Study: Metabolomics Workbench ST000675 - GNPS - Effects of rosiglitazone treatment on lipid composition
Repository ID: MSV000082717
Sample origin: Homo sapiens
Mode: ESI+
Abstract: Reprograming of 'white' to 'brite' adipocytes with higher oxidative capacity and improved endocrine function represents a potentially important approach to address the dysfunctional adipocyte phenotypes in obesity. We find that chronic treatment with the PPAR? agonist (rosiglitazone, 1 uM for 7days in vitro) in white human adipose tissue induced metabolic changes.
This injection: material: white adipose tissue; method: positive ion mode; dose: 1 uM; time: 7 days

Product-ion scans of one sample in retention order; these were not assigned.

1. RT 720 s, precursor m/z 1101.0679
m/z | 606.630 | 624.631 | 760.750 | 816.813 | 844.844 | 844.886 | 862.819 | 862.853 | 872.875 | 1101.078
Int. | 2 | 2 | 3 | 2 | 35 | 3 | 2 | 3 | 3 | 100

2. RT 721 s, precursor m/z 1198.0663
m/z | 895.864 | 896.853 | 897.790 | 898.778 | 898.885 | 899.777 | 900.855 | 1181.084 | 1181.142 | 1198.070
Int. | 5 | 8 | 4 | 7 | 27 | 4 | 7 | 8 | 90 | 100

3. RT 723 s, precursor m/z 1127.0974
m/z | 264.268 | 606.617 | 786.761 | 842.827 | 844.845 | 870.858 | 872.880 | 888.870 | 898.890 | 1127.097
Int. | 2 | 3 | 5 | 9 | 22 | 42 | 4 | 3 | 3 | 100

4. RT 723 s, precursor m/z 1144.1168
m/z | 758.729 | 786.777 | 842.833 | 844.845 | 862.848 | 870.859 | 872.878 | 1127.099
Int. | 3 | 3 | 9 | 17 | 3 | 36 | 3 | 100

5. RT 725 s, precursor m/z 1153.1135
m/z | 264.268 | 614.619 | 784.753 | 812.780 | 868.846 | 870.860 | 872.876 | 896.876 | 898.894 | 1153.114
Int. | 3 | 5 | 5 | 5 | 21 | 56 | 8 | 29 | 5 | 100

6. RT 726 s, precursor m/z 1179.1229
m/z | 264.268 | 612.604 | 614.622 | 634.649 | 810.768 | 894.863 | 896.877 | 898.893 | 914.887 | 1179.130
Int. | 4 | 4 | 7 | 3 | 5 | 33 | 86 | 21 | 4 | 100

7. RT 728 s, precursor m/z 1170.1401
m/z | 264.267 | 614.628 | 784.757 | 812.780 | 868.846 | 870.863 | 872.877 | 896.877 | 1153.120 | 1170.155
Int. | 4 | 5 | 12 | 3 | 29 | 51 | 6 | 46 | 100 | 16

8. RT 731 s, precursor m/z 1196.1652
m/z | 264.269 | 612.600 | 614.621 | 810.764 | 894.859 | 896.874 | 898.893 | 922.890 | 1179.127 | 1196.148
Int. | 4 | 2 | 7 | 19 | 45 | 83 | 20 | 3 | 100 | 24

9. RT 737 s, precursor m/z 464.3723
m/z | 74.099 | 88.120 | 207.034 | 341.007 | 342.025 | 343.021 | 381.224 | 431.083 | 447.096 | 464.370
Int. | 75 | 11 | 12 | 29 | 15 | 36 | 16 | 19 | 18 | 100

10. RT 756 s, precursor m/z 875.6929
m/z | 575.503 | 576.506 | 577.518 | 578.521 | 601.518 | 602.522 | 603.534 | 604.536 | 858.757 | 875.703
Int. | 57 | 100 | 42 | 69 | 44 | 87 | 8 | 17 | 18 | 6

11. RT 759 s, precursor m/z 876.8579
m/z | 265.252 | 575.502 | 576.505 | 577.516 | 578.522 | 579.526 | 602.521 | 603.531 | 605.545 | 859.769
Int. | 3 | 9 | 9 | 100 | 6 | 10 | 7 | 77 | 4 | 6

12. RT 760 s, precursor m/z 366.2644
m/z | 88.114 | 201.046 | 223.106 | 279.092 | 314.923 | 349.263 | 366.263
Int. | 49 | 13 | 2 | 100 | 2 | 2 | 12

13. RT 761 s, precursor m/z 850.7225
m/z | 549.486 | 550.490 | 551.501 | 575.502 | 576.505 | 577.517 | 578.521 | 579.526 | 605.545
Int. | 6 | 6 | 49 | 2 | 8 | 100 | 4 | 5 | 3

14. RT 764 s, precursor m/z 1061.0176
m/z | 549.487 | 577.518 | 591.535 | 605.548 | 759.719 | 761.737 | 787.751 | 789.768 | 815.781 | 1061.017
Int. | 2 | 18 | 1 | 4 | 6 | 22 | 22 | 1 | 1 | 100

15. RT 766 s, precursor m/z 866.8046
m/z | 88.113 | 565.517 | 566.521 | 567.522 | 577.518 | 578.519 | 579.529 | 592.534 | 593.542 | 866.799
Int. | 4 | 6 | 5 | 6 | 2 | 5 | 13 | 6 | 12 | 100

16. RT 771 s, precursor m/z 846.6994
m/z | 263.236 | 547.471 | 549.487 | 551.501 | 573.487 | 575.502 | 601.517 | 603.532 | 811.715 | 829.725
Int. | 3 | 56 | 98 | 5 | 91 | 100 | 31 | 5 | 3 | 15

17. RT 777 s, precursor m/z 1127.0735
m/z | 575.499 | 577.519 | 601.518 | 603.533 | 827.784 | 829.797 | 853.798 | 855.803 | 1110.030 | 1127.064
Int. | 5 | 1 | 5 | 8 | 25 | 10 | 6 | 2 | 2 | 100

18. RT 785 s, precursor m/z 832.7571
m/z | 533.457 | 535.473 | 547.469 | 549.485 | 559.473 | 561.489 | 573.486 | 575.502 | 587.502 | 589.518
Int. | 13 | 48 | 26 | 11 | 15 | 41 | 33 | 100 | 10 | 9

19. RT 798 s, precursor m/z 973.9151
m/z | 88.114 | 89.117 | 116.144 | 577.516 | 578.513 | 601.505 | 603.533 | 604.529 | 905.758 | 907.765
Int. | 100 | 11 | 7 | 6 | 7 | 6 | 9 | 11 | 16 | 14

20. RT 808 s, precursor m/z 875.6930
m/z | 575.501 | 576.505 | 577.517 | 578.520 | 601.518 | 602.521 | 603.534 | 604.536 | 858.760 | 875.705
Int. | 60 | 100 | 41 | 70 | 44 | 89 | 8 | 16 | 17 | 8

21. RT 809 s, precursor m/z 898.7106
m/z | 339.290 | 575.500 | 577.517 | 599.502 | 601.517 | 603.533 | 625.516 | 863.752 | 881.755 | 898.711
Int. | 3 | 3 | 7 | 80 | 100 | 15 | 6 | 4 | 36 | 13

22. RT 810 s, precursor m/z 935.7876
m/z | 102.129 | 605.549 | 606.552 | 634.579 | 636.589 | 653.537 | 662.617 | 853.720 | 877.728 | 935.799
Int. | 1 | 1 | 2 | 1 | 1 | 1 | 1 | 15 | 4 | 100

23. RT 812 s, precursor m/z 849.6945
m/z | 549.486 | 550.490 | 551.504 | 552.506 | 575.502 | 576.505 | 577.518 | 578.521 | 604.538 | 849.694
Int. | 43 | 70 | 13 | 21 | 52 | 100 | 25 | 47 | 12 | 13

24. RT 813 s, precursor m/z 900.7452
m/z | 599.503 | 601.518 | 602.520 | 603.534 | 627.533 | 883.772
Int. | 4 | 100 | 2 | 52 | 2 | 14

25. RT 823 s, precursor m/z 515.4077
m/z | 88.113 | 102.125 | 143.017 | 329.224 | 437.203 | 455.210 | 455.226 | 455.246
Int. | 76 | 30 | 41 | 100 | 35 | 54 | 27 | 18

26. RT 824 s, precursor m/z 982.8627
m/z | 100.114 | 578.509 | 603.537 | 614.476 | 640.477 | 640.510 | 881.749 | 897.724 | 900.720 | 982.871
Int. | 4 | 4 | 4 | 2 | 2 | 2 | 14 | 11 | 3 | 100

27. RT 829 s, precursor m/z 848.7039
m/z | 549.486 | 551.501 | 575.502 | 576.506 | 577.517 | 603.533 | 831.740
Int. | 74 | 22 | 100 | 2 | 48 | 12 | 4

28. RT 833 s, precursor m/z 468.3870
m/z | 88.113 | 102.132 | 156.142 | 283.173 | 347.996 | 372.964 | 381.230 | 386.191 | 415.305 | 468.384
Int. | 49 | 18 | 7 | 58 | 22 | 26 | 12 | 18 | 18 | 100

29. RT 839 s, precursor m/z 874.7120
m/z | 263.237 | 575.502 | 576.507 | 577.517 | 601.518 | 603.533 | 857.753
Int. | 2 | 100 | 3 | 71 | 85 | 17 | 13

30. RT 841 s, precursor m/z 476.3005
m/z | 88.112 | 133.086 | 177.112 | 459.258 | 459.284 | 476.305
Int. | 7 | 4 | 3 | 11 | 35 | 100
